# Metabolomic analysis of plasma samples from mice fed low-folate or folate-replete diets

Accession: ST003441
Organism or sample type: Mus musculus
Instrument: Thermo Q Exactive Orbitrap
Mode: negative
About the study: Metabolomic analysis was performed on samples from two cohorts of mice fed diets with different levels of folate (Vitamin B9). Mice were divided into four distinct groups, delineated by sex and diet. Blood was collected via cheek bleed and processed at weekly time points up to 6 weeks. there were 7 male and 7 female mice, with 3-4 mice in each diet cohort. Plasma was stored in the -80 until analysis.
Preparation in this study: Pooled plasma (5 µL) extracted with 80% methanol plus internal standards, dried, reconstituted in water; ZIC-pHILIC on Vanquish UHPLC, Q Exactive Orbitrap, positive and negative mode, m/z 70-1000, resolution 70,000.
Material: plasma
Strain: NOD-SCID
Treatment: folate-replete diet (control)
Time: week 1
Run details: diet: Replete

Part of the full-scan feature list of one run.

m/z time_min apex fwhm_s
191.050 12.47 7.5e4 12
169.000 12.47 5.2e4 13
139.052 12.47 4.2e4 40
310.970 12.49 4.6e5 9
231.000 12.49 3.3e5 12
332.951 12.49 1.1e5 9
154.999 12.49 1.0e5 14
158.935 12.49 9.5e4 27
449.953 12.49 9.3e4 6
432.938 12.49 8.4e4 9
310.957 12.49 8.2e4 10
430.919 12.49 8.0e4 7
405.017 12.49 6.8e4 7
332.939 12.49 5.2e4 12
430.906 12.49 5.1e4 8
212.990 12.51 4.3e5 14
147.030 12.51 4.1e5 8
450.949 12.51 2.9e5 6
126.989 12.51 2.3e5 12
189.125 12.51 2.1e5 18
217.017 12.51 1.7e5 13
405.030 12.51 1.2e5 8
90.972 12.51 1.2e5 313
250.987 12.51 5.6e4 10
127.052 12.51 4.9e4 28
427.012 12.51 4.1e4 8
107.934 12.53 1.1e5 220
130.999 12.53 7.7e4 15
216.020 12.53 5.1e4 10
153.092 12.53 4.8e4 7
122.033 12.53 4.0e4 29
213.002 12.55 2.1e5 12
96.978 12.55 1.6e5 124
252.982 12.55 8.9e4 19
216.919 12.55 8.2e4 20
190.991 12.55 7.7e4 15
246.978 12.55 6.3e4 9
181.088 12.55 5.5e4 23
111.020 12.55 4.7e4 52
194.028 12.57 9.2e4 18
